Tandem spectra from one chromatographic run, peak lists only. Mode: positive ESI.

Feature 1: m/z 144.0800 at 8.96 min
127.072 100
112.108 36
99.092 33
84.118 15
126.122 15
113.038 3
128.050 3
115.095 3
130.132 2
57.900 2
128.834 2
101.039 1

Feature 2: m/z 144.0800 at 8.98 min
127.045 100
99.036 27
98.124 19
84.078 14
126.088 13
116.104 11
117.093 6
100.968 6
102.076 4
115.108 2
85.072 2
100.075 2
129.157 1
113.000 1

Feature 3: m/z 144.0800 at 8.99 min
127.036 100
99.035 33
112.121 30
98.086 26
84.090 12
116.124 9
126.086 8
101.061 6
100.067 6
102.038 5
85.054 4
117.135 3
111.116 3
129.173 1
109.068 1

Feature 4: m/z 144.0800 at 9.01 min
127.119 100
112.144 43
126.113 16
116.108 10
100.991 9
111.105 6
102.069 4
117.134 3
109.136 3
100.071 2
121.833 1
113.112 1
127.999 1

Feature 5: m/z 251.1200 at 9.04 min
223.021 100
219.046 25
233.233 13
205.041 11
207.074 7
191.093 5
209.043 4
193.168 2
206.186 2
237.103 2
208.085 2
175.093 1
167.147 1
189.140 1
195.063 1
179.161 1
194.170 1

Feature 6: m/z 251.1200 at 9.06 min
223.044 100
219.027 23
233.155 13
205.034 9
191.022 6
207.163 6
237.118 4
208.986 3
206.161 2
175.166 1
220.219 1
221.138 1
193.227 1
223.942 1
195.109 1

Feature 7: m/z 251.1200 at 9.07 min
223.023 100
219.013 22
233.162 12
205.039 7
190.989 7
209.111 5
206.990 5
237.130 3
206.093 2
195.105 2
175.025 2
208.077 1
221.278 1
223.910 1

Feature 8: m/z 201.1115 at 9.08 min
183.105 100
129.099 89
111.096 28
169.121 8
155.115 7
147.107 7
171.063 5
173.182 5
183.838 5
186.129 3
157.105 2
145.180 2
165.106 2
153.096 2
172.175 2
159.107 1

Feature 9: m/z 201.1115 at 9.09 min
183.096 100
129.079 91
111.100 26
169.025 9
155.060 7
147.031 7
173.111 5
171.010 4
186.113 3
157.101 2
184.030 2
165.067 2
153.079 2
145.090 1
171.983 1
159.126 1
156.088 1
143.129 1

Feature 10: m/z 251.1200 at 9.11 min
223.021 100
219.003 22
233.140 11
205.003 9
191.009 7
237.133 4
207.073 4
209.127 3
215.214 2
206.032 2
193.203 2
175.020 2
179.121 2
221.199 1
194.178 1
189.044 1
236.202 1
177.115 1

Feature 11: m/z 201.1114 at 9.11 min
183.084 100
129.095 88
111.054 27
169.143 8
154.990 6
147.160 6
173.038 5
171.019 4
157.071 4
101.089 4
186.141 3
153.033 3
165.126 2
184.087 1
172.106 1
159.165 1

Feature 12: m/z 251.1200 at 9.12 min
223.015 100
219.018 22
233.135 12
205.004 7
191.029 4
207.077 4
237.038 3
209.114 3
234.179 2
206.217 2
215.216 1
179.124 1
193.175 1
167.193 1

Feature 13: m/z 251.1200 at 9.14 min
222.987 100
218.986 19
233.086 11
205.054 10
207.010 6
191.057 5
208.971 4
221.064 2
236.931 2
206.099 2
234.108 2
175.053 2
224.033 1
193.114 1
167.060 1

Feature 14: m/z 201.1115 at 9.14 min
183.096 100
129.043 83
111.072 28
169.049 9
147.093 8
155.107 7
173.103 6
170.949 5
157.085 4
153.066 2
159.068 2
165.071 2
186.146 2
145.085 2
158.065 1
160.104 1
171.991 1
131.138 1
184.087 1
156.135 1

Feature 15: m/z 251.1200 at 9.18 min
223.004 100
218.983 22
233.077 11
205.042 8
207.012 5
191.032 5
208.959 4
237.057 2
221.032 2
234.053 2
178.966 1

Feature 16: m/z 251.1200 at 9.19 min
223.020 100
219.030 20
233.095 13
205.006 8
207.130 6
191.011 5
209.045 4
237.106 2
206.116 2
178.995 1
215.229 1
163.195 1
234.059 1
195.150 1

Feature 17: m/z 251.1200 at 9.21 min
223.030 100
219.003 21
233.111 12
205.086 10
207.082 5
191.007 5
209.003 5
237.026 3
221.135 2
178.967 2
219.988 1
234.158 1
206.251 1
215.138 1
174.928 1
147.164 1

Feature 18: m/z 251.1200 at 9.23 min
222.986 100
219.003 18
233.102 12
204.969 11
206.983 6
191.000 5
208.977 5
237.076 3
147.092 3
215.186 2
193.076 2
220.999 1
208.080 1
206.007 1
175.019 1
178.951 1
195.018 1
177.088 1

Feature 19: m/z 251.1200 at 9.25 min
223.013 100
218.996 19
233.094 15
205.093 14
207.058 5
209.019 4
191.037 3
147.066 3
237.027 2
217.154 2
177.111 2
215.219 2
206.110 1
179.038 1
175.032 1
221.051 1

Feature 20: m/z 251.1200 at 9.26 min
223.055 100
219.000 20
205.018 15
233.097 14
207.050 6
190.966 6
147.094 4
209.008 3
237.019 2
215.187 2
177.094 2
217.086 2
193.019 2
175.133 2

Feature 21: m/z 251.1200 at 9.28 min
223.033 100
218.998 18
204.996 14
233.082 13
207.048 6
191.052 5
147.143 4
209.013 4
237.072 3
174.998 2
217.109 2
221.031 1
206.117 1
215.204 1
177.117 1
195.138 1
178.967 1

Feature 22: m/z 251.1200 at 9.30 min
222.999 100
218.989 19
233.069 13
204.982 12
207.000 5
190.998 5
209.100 4
147.128 4
237.003 3
205.914 2
207.979 2
221.102 1
194.797 1
179.033 1
217.027 1
215.230 1
234.041 1

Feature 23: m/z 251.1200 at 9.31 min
222.966 100
218.974 19
204.973 12
233.122 9
206.987 6
190.999 5
208.985 5
147.054 3
206.052 2
237.063 2
221.148 2
234.154 1
215.241 1

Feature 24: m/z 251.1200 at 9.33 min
223.067 100
219.045 19
233.174 13
205.044 11
207.075 6
190.980 5
209.136 5
147.143 3
237.128 2
215.148 1
175.115 1
217.139 1
195.070 1
206.260 1
221.127 1

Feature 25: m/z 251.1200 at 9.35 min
223.004 100
218.984 17
205.000 11
233.112 10
206.973 7
190.950 4
209.026 4
147.060 3
221.104 2
178.889 1
193.090 1
217.001 1
236.941 1
215.197 1
175.036 1
206.079 1

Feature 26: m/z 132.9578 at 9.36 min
88.989 100
101.046 54
105.111 14
87.089 13
88.032 6
90.125 4
119.133 1
97.125 1

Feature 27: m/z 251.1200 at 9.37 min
223.023 100
218.992 17
204.995 10
233.125 9
207.124 6
190.947 5
209.014 4
237.053 2
147.132 1
217.099 1
179.068 1
195.082 1

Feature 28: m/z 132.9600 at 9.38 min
89.022 100
101.048 61
105.092 12
90.122 4
88.108 4
115.128 3
119.052 1

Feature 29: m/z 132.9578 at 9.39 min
89.009 100
101.068 61
105.068 16
87.072 14
88.062 6
90.026 5
115.149 4
97.135 3
119.113 2
99.972 2

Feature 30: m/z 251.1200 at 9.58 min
223.044 100
219.000 14
233.129 11
191.016 5
205.001 5
207.066 5
208.991 4
237.080 2
215.184 2
175.106 1

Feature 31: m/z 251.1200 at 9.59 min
223.065 100
219.047 14
233.144 12
205.002 5
207.056 4
209.054 4
191.052 3
237.056 2
174.084 1

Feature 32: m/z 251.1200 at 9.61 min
223.009 100
219.005 16
233.127 10
191.009 6
207.108 5
205.033 4
209.001 4
237.040 2
193.098 1
221.224 1

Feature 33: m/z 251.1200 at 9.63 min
222.977 100
218.970 17
233.099 11
191.012 6
205.012 5
206.998 5
209.112 4
237.028 2
206.119 2

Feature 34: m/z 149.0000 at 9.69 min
121.013 100
116.998 27
107.069 10
131.042 6
119.006 2
93.092 2
135.022 1

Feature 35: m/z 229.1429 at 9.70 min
211.130 100
147.031 46
129.101 39
193.112 11
197.014 7
111.051 7
83.115 6
141.126 5
201.105 4
183.040 3
101.118 3
185.098 3
181.066 2
187.131 2
186.073 1
173.109 1
199.076 1
169.106 1

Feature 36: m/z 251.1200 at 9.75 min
223.031 100
219.010 15
233.122 10
204.965 5
207.034 5
191.027 5
209.121 4
237.107 2
223.951 1
215.151 1
195.207 1

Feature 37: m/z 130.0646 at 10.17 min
84.066 100
86.994 23
112.096 18
86.109 10
99.091 9
103.089 4
101.016 3
97.100 3
57.049 2

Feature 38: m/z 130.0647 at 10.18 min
74.047 100
112.086 91
102.087 87
87.008 67
88.056 56
98.115 43
85.074 28
99.091 23
101.107 14
111.136 9
56.052 7
114.112 7
95.088 6
71.055 6
109.029 5
100.061 4
89.074 4
75.080 3
109.992 2
104.064 1

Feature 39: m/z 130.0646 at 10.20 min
84.074 100
74.081 28
87.123 19
112.116 19
86.056 7
103.134 6
100.100 2
56.048 2
83.100 1

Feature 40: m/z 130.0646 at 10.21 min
84.081 100
102.105 32
87.088 25
112.061 15
88.092 14
86.009 11
85.061 8
103.117 8
99.030 7
70.092 5
58.090 3
100.072 3
56.068 2
83.095 1
101.052 1
127.110 1
97.078 1

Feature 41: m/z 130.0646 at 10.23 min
84.083 100
102.137 32
74.080 25
87.086 21
98.101 10
86.082 9
85.107 8
99.105 6
70.059 5
100.131 4
100.984 2
97.087 1
120.137 1

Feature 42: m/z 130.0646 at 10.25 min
84.060 100
87.019 33
102.095 29
74.028 28
113.103 14
85.092 11
99.132 10
86.087 9
101.037 3
102.991 3
89.048 2
97.130 2
110.128 1
99.956 1

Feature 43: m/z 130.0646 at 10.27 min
84.113 100
74.090 32
102.100 25
86.998 22
86.072 17
112.126 17
98.110 10
99.077 10
85.023 7
101.106 7
97.082 2
68.068 2
114.124 2
100.048 1
111.049 1
91.028 1

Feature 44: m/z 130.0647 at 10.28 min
84.088 100
102.108 32
74.087 29
87.031 26
112.110 18
113.056 13
86.054 10
99.074 8
85.078 7
103.124 6
58.076 4
115.142 1

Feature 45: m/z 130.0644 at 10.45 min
84.068 100
102.134 29
87.005 18
112.059 15
86.121 9
56.037 4
99.058 4
97.027 2

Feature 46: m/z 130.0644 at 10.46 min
84.089 100
102.109 39
87.059 15
113.088 15
86.067 10
88.095 7
98.070 6
99.086 6
103.135 4
91.101 4
110.123 2
97.119 2
113.979 1

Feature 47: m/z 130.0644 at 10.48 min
84.088 100
87.035 29
112.127 26
98.136 9
99.120 9
103.117 4
58.066 4
91.127 3
70.092 3
97.099 2
100.025 2
101.109 1
111.131 1

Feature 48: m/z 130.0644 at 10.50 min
84.112 100
102.115 30
86.992 16
88.077 12
86.098 8
101.033 2
91.089 2
100.135 2
114.982 2
103.139 1

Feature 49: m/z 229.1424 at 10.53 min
211.168 100
147.068 52
129.104 40
193.244 13
111.124 9
212.121 7
197.138 6
185.180 4
201.161 4
187.169 4
183.160 3
202.154 3
199.196 2
173.135 2
117.126 1
137.142 1
186.202 1
155.167 1
194.220 1

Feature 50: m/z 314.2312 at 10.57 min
255.236 100
153.165 19
135.152 10
171.159 3
144.136 2
157.073 1
296.258 1

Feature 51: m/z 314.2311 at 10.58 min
255.222 100
153.138 19
135.138 11
171.159 3
144.125 2
157.058 1

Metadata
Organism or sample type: Homo sapiens
Acquired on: LTQ Orbitrap Velos (Thermo Scientific)
Preparation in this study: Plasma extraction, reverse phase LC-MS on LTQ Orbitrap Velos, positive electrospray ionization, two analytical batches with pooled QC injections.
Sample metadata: material: maternal plasma
Data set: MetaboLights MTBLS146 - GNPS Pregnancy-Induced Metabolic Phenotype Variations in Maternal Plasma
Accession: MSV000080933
